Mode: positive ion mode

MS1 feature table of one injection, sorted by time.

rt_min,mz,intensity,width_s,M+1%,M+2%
2.77,322.224,5.6e1,3,-,-
2.77,243.141,3.2e1,4,-,-
2.77,516.231,2.6e1,7,-,-
2.77,111.023,1.8e1,11,-,-
2.77,720.185,1.2e1,5,-,-
2.80,185.990,1.4e1,4,-,-
2.82,186.962,2.2e1,17,-,-
2.82,114.974,1.2e1,8,-,-
2.82,130.969,3.2e1,15,-,-
2.84,132.105,3.6e1,3,-,-
2.87,189.128,4.9e1,3,-,-
2.88,401.200,1.6e1,4,-,-
2.88,158.003,1.7e1,5,-,-
2.89,116.075,1.1e1,8,-,-
2.93,135.104,4.8e1,4,-,-
2.93,350.066,3.4e1,3,-,-
2.93,351.080,2.3e1,4,-,-
2.94,332.222,2.6e1,4,-,-
2.94,185.173,1.1e1,3,-,-
2.96,128.955,2.9e1,13,-,-
2.96,446.251,1.3e1,6,-,-
2.97,111.981,1.1e1,4,-,-
2.98,229.162,3.2e1,6,-,-
2.99,102.094,2.1e1,13,-,-
2.99,111.021,1.8e1,19,-,-
3.00,130.969,2.9e1,7,-,-
3.02,239.152,2.9e1,2,-,-
3.03,186.958,1.6e1,4,-,-
3.04,298.106,3.8e1,4,-,-
3.05,158.964,5.1e1,11,-,-
3.07,450.165,1.9e1,4,-,-
3.07,158.010,1.5e1,10,-,-
3.08,568.278,1.1e1,3,-,-
3.09,434.176,2.0e1,3,-,-
3.10,114.974,1.3e1,6,-,-
3.11,110.023,1.1e1,6,-,-
3.12,116.074,1.5e1,5,-,-
3.12,302.208,1.5e1,3,-,-
3.14,130.971,3.1e1,10,-,-
3.15,128.954,3.4e1,12,-,-
3.16,102.092,2.2e1,7,-,-
3.17,223.112,3.9e1,3,-,-
3.17,623.216,3.9e1,3,-,-
3.19,146.064,4.1e1,3,-,-
3.19,574.246,2.7e1,4,-,-
3.19,192.071,2.4e1,4,-,-
3.19,130.067,1.9e1,4,-,-
3.21,483.050,4.5e1,4,-,-
3.22,353.093,6.3e1,3,-,-
3.22,406.146,6.1e1,3,-,-
3.22,443.034,3.5e1,3,-,-
3.22,334.201,1.1e1,3,-,-
3.24,599.165,3.9e1,2,-,-
3.24,419.264,1.7e1,6,-,-
3.24,563.268,1.6e1,5,-,-
3.26,155.006,2.9e1,5,-,-
3.26,743.219,2.0e1,7,-,-
3.27,743.205,2.2e1,5,-,-
3.28,420.148,4.7e1,5,-,-
3.30,623.127,2.6e1,4,-,-
3.30,222.125,1.6e1,5,-,-
3.30,114.974,1.1e1,13,-,-
3.31,419.126,3.6e1,3,-,-
3.31,158.003,1.9e1,5,-,-
3.31,169.053,1.7e1,3,-,-
3.31,213.081,1.3e1,2,-,-
3.32,111.018,2.4e1,5,-,-
3.33,158.963,5.3e1,11,-,-
3.35,227.171,3.4e1,3,-,-
3.36,145.092,1.8e1,4,-,-
3.37,581.162,5.5e1,2,-,-
3.37,743.215,3.5e1,4,-,-
3.39,571.260,1.1e1,3,-,-
3.40,130.969,3.0e1,11,-,-
3.42,147.048,2.4e1,3,-,-
3.42,341.140,2.3e1,5,-,-
3.43,597.151,1.6e1,5,-,-
3.46,599.164,3.3e1,5,-,-
3.47,102.091,1.9e1,6,-,-
3.48,162.026,2.0e1,2,-,-
3.49,113.967,5.9e1,75,-,-
3.49,259.117,4.6e1,14,-,-
3.49,344.187,1.8e1,3,-,-
3.50,128.955,3.5e1,4,-,-
3.50,130.969,2.2e1,10,-,-
3.52,158.966,5.8e1,6,-,-
3.53,142.970,1.1e1,2,-,-
3.53,155.007,2.3e1,6,-,-
3.54,117.098,4.6e1,3,-,-
3.54,236.100,3.0e1,3,-,-
3.55,162.029,1.2e1,3,-,-
3.56,147.049,1.5e1,3,-,-
3.57,128.958,2.8e1,3,-,-
3.57,474.257,1.2e1,5,-,-
3.59,634.058,4.2e1,4,-,-
3.59,603.138,3.8e1,3,-,-
3.59,102.094,2.0e1,7,-,-
3.59,619.111,1.6e1,4,-,-
3.60,635.080,3.8e1,4,-,-
3.60,130.158,1.1e1,5,-,-
